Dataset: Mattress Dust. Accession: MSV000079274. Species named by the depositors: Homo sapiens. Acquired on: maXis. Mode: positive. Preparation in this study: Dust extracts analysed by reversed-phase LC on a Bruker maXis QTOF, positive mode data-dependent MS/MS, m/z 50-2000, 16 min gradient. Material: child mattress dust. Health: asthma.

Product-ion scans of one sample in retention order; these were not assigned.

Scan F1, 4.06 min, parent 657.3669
657.3673	100

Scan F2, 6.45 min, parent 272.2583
104.0713	13
272.2580	100

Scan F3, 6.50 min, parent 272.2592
104.0706	19
272.2578	100

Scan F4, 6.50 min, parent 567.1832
173.0784	8
321.0886	6
322.0948	6
389.1578	5
419.1621	11
469.1044	5
567.1816	100

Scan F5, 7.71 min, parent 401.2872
296.2950	100
297.2971	28
298.3000	3
401.2866	30

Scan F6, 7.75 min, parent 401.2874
142.9363	6
296.2946	100
297.2988	29
298.2957	5
319.2206	3
399.1764	18
401.2870	85

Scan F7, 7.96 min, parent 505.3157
133.0853	6
177.1156	6
221.1393	5
232.0729	7
239.1495	6
246.0928	6
401.1312	5
407.3324	7
408.3382	8
429.3182	98
437.1519	8
442.1516	10
460.1602	12
502.8096	6
503.3511	16
505.3146	100

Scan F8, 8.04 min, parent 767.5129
767.5106	100

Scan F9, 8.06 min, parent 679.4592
133.0870	1
679.4596	100

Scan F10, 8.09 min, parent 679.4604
679.4610	100

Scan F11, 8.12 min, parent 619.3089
499.3593	13
500.3631	5
539.3376	4
617.3769	4
619.3085	100

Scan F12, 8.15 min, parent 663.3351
543.3854	4
544.3840	3
663.3369	100

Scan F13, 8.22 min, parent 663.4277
177.1144	4
663.4271	100

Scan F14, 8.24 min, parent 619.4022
619.3022	13
619.4002	100

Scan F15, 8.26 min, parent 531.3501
331.1689	3
529.3206	3
531.3502	100

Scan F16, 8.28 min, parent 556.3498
555.3478	6
556.3488	100

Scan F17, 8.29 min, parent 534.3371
177.1167	4
531.3478	26
532.3546	25
534.3361	100

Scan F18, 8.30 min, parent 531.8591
144.0744	100
529.3591	84

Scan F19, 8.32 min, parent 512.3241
317.1854	5
509.3322	4
512.3234	100

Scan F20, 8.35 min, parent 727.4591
727.4584	100

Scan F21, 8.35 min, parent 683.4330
597.3273	2
683.4321	100

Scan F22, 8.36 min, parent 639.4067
553.3007	2
639.4078	100

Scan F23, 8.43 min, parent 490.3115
133.0858	3
144.0777	5
166.0916	4
177.1118	7
221.1402	4
377.2172	3
487.3050	5
487.3590	3
487.8023	3
490.3104	100

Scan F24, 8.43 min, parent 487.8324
133.0852	100
144.0785	47
177.1109	45
247.2130	22
289.1657	36
331.1762	42
333.1850	24
377.2153	32
421.2270	29
447.2968	21

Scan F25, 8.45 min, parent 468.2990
133.0854	7
177.1120	8
289.1617	7
333.1935	6
377.2210	5
385.1749	5
465.2945	14
465.7935	6
468.2978	100

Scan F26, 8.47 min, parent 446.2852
144.0772	6
177.1118	7
333.1892	5
443.2803	5
446.2845	100

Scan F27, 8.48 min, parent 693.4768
693.4763	100

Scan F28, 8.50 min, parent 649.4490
649.4484	100

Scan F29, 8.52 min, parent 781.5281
133.0862	1
781.5270	100

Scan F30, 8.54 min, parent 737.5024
735.6526	1
737.5022	100

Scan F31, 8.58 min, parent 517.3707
517.3702	100

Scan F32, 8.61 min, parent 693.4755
177.1119	4
184.0748	3
693.4763	100

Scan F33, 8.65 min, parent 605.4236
605.3390	1
605.4231	100

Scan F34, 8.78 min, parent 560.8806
133.0871	82
144.0774	61
166.0900	53
177.1119	100
289.1664	49
331.1714	33
333.1888	55
377.2146	52
419.2286	25
525.2981	40

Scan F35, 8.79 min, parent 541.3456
133.0858	5
144.0768	4
166.0879	3
177.1131	7
210.1131	2
221.1403	2
283.2636	2
289.1612	3
333.1867	4
334.1955	2
340.3222	3
376.1896	2
377.2083	3
385.2605	2
419.2286	2
525.2776	2
539.3356	2
541.3448	100

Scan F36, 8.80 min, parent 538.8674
133.0851	85
144.0776	91
166.0882	34
177.1112	100
183.2091	31
184.2129	17
188.1021	34
221.1378	30
283.2704	31
289.1615	25
333.1869	68
334.1935	24
340.3195	49
375.2014	33
377.2141	28
385.2552	21
419.2226	22
421.2442	26
463.2475	19
525.2925	27

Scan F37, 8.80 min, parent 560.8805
144.0774	71
177.1121	100
221.1370	71
333.1846	68

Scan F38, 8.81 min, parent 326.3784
186.2203	30
326.3772	100

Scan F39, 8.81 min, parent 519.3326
133.0850	6
134.0943	1
144.0748	3
162.9871	2
166.0876	4
177.1116	3
178.1168	2
210.1183	2
221.1382	2
287.1495	1
289.1608	4
333.1910	5
359.2027	2
375.2085	2
377.2141	4
413.2860	2
421.2369	1
463.2635	1
482.2663	2
516.3167	3
516.8253	3
517.3705	24
519.3315	100

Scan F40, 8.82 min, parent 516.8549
102.0687	30
117.0886	14
133.0859	100
134.0911	14
144.0774	78
166.0914	45
177.1127	55
188.1017	17
221.1422	38
261.1316	14
289.1615	26
333.1883	81
375.1996	27
377.2145	33
413.2780	16
419.2348	22
421.2412	18
443.2988	16
481.2637	20
